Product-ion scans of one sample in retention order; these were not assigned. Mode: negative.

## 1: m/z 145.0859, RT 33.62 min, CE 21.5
115.919; 100% / 101.059; 42% /
100.932; 33% / 83.049; 31% /
145.086; 25% / 99.080; 22% /
116.919; 14% / 116.927; 8% /
99.925; 5% / 101.932; 4% /
127.038; 4% / 102.033; 4% /
126.159; 3%

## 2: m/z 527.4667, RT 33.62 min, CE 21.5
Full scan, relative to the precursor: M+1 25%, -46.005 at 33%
527.467; 100% / 241.914; 6% /
212.910; 5% / 199.850; 3% /
112.984; 2% / 435.421; 2% /
215.934; 2% / 91.020; 2% /
93.017; 2% / 315.085; 1% /
195.889; 1%

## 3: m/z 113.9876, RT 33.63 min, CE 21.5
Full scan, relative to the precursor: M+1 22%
68.994; 100% / 69.998; 82% /
113.988; 17% / 59.049; 5% /
57.033; 3%

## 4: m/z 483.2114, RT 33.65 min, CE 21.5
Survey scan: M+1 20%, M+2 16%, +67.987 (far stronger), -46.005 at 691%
158.974; 100% / 112.984; 57% /
115.920; 46% / 91.020; 25% /
310.902; 23% / 71.914; 17%

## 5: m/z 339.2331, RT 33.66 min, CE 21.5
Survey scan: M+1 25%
339.233; 100% / 163.112; 4%

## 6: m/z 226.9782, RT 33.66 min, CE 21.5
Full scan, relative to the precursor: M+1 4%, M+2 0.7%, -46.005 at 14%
112.984; 100% / 68.994; 9%

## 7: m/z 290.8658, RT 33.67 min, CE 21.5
258.876; 100% / 164.888; 10% /
71.001; 5% / 290.866; 3% /
258.904; 2%

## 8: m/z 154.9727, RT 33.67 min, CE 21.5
112.984; 100% / 60.986; 28% /
68.994; 20% / 58.990; 12% /
101.037; 3%

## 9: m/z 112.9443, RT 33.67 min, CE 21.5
68.994; 100%

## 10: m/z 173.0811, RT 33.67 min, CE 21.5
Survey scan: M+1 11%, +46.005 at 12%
173.081; 100% / 111.080; 47% /
112.984; 20% / 78.953; 9% /
76.957; 7% / 156.894; 7% /
59.012; 6% / 129.091; 5% /
129.054; 5% / 127.111; 5% /
57.033; 5% / 129.878; 4% /
155.885; 4%

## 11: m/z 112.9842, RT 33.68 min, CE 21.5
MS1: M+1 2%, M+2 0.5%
68.994; 100% / 112.984; 10% /
68.930; 5%

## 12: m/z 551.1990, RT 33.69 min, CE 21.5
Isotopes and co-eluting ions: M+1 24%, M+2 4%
112.984; 100% / 68.994; 12%

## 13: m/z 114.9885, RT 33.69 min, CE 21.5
68.994; 100% / 99.924; 25% /
71.019; 16% / 114.989; 10% /
71.012; 9% / 97.930; 4% /
69.997; 4% / 71.049; 4%

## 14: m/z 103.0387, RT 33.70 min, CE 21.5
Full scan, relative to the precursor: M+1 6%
57.033; 100% / 59.049; 30% /
103.039; 18% / 61.987; 7% /
59.012; 6%

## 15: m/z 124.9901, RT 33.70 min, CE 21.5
96.959; 100% / 124.990; 88% /
58.994; 8% / 51.940; 8%

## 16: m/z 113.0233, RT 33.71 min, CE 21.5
68.994; 100% / 59.049; 2%

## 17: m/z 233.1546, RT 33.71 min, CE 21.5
233.152; 100% / 138.999; 32% /
201.940; 24% / 200.939; 22% /
112.984; 11% / 188.941; 7% /
158.892; 7% / 159.893; 6% /
200.865; 6% / 157.884; 5% /
100.925; 3% / 201.864; 2% /
176.941; 2% / 158.883; 2% /
144.952; 2% / 83.049; 1% /
116.919; 1% / 160.844; 1% /
195.875; 1% / 159.068; 1% /
88.111; 1% / 59.037; 1%

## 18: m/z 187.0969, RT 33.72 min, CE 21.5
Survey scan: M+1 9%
187.097; 100% / 125.096; 43% /
159.893; 34% / 158.892; 29% /
143.898; 20% / 142.897; 19% /
99.924; 8% / 115.919; 6% /
143.070; 5% / 126.099; 4% /
59.012; 3% / 125.059; 3% /
141.127; 3% / 129.055; 3% /
100.932; 3% / 169.086; 2% /
84.937; 2% / 129.935; 2% /
87.861; 2% / 56.072; 2%

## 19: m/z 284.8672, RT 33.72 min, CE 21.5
252.877; 100% / 158.890; 9% /
112.984; 6% / 284.868; 3%

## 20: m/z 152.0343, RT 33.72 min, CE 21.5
152.034; 100% / 122.036; 5% /
108.044; 3% / 99.066; 2%

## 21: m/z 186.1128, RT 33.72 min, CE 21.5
186.113; 100% / 125.096; 57% /
158.892; 31% / 142.897; 19% /
112.984; 6% / 142.165; 2%

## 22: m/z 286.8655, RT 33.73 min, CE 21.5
254.875; 100% / 112.984; 17% /
70.966; 10% / 160.888; 9% /
255.876; 3% / 234.089; 3% /
237.731; 3%

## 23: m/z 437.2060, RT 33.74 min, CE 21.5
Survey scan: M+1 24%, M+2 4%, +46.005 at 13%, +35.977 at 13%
112.984; 100% / 68.994; 9%

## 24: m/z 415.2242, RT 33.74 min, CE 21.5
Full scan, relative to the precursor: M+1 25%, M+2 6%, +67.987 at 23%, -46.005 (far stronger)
212.910; 100% / 112.985; 59% /
213.911; 46% / 353.721; 33%

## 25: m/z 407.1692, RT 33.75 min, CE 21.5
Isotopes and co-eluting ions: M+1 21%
112.984; 100% / 68.994; 4% /
329.983; 3% / 79.893; 3% /
51.056; 2%

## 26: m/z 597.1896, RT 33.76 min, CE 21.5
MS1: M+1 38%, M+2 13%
158.974; 100% / 115.919; 50% /
69.946; 39% / 100.932; 17% /
112.984; 13% / 505.501; 6% /
416.227; 4% / 477.028; 4% /
357.681; 3%

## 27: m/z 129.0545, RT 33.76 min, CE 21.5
69.068; 100% / 85.028; 23% /
129.055; 7% / 61.987; 7%

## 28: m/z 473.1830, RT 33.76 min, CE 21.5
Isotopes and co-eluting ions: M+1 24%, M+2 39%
112.984; 100% / 71.073; 12% /
68.994; 9% / 71.077; 9% /
71.080; 4% / 387.851; 4% /
355.802; 3% / 249.719; 3% /
75.092; 3%

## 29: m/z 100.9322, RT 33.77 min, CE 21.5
100.932; 100% / 57.033; 3%

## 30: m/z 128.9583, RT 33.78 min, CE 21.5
85.028; 100% / 101.023; 29% /
61.987; 19% / 86.902; 17%

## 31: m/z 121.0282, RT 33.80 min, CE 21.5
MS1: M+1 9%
121.028; 100% / 70.275; 18% /
94.028; 5% / 96.131; 3%

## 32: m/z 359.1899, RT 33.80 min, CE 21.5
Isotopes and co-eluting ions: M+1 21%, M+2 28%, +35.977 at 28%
233.165; 100% / 112.984; 59% /
295.182; 32% / 359.185; 21% /
253.194; 17% / 96.973; 15%

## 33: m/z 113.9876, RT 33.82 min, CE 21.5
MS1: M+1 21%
68.994; 100% / 69.998; 90% /
113.988; 20% / 59.049; 6% /
57.033; 4%

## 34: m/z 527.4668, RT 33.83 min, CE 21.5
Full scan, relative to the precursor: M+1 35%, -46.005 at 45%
527.466; 100% / 241.913; 7% /
212.910; 6% / 112.984; 6% /
215.935; 2% / 435.422; 2% /
199.850; 2% / 197.924; 2% /
334.081; 1% / 244.228; 1% /
437.505; 1% / 443.729; 1% /
331.294; 1% / 453.903; 1% /
91.020; 1% / 437.652; 1% /
232.982; 1% / 408.898; 1%

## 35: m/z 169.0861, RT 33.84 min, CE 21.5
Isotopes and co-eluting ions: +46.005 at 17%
125.096; 100% / 169.086; 63% /
71.074; 21% / 125.060; 19% /
71.078; 15% / 97.064; 13% /
71.069; 11% / 71.049; 8% /
115.848; 7%

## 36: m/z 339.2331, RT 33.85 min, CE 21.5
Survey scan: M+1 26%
339.233; 100% / 163.112; 4%

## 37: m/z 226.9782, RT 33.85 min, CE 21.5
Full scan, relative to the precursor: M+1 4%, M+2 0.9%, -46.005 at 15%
112.984; 100% / 68.994; 8%

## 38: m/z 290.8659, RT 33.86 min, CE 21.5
258.876; 100% / 164.888; 13% /
71.000; 6% / 290.866; 3%

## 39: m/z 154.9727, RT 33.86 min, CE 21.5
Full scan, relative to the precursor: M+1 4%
112.984; 100% / 60.986; 26% /
68.994; 20% / 58.990; 11% /
154.973; 3% / 101.037; 2%

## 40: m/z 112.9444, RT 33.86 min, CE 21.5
68.994; 100%

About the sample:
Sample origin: Solanum lycopersicum
Mass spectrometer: Thermo Q Exactive Plus Orbitrap
Strain: Moneymaker
Method: C30 reversed phase, negative mode
Extract: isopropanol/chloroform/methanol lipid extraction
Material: roots
Treatment: hypoxia (48 h waterlogging)
Sample: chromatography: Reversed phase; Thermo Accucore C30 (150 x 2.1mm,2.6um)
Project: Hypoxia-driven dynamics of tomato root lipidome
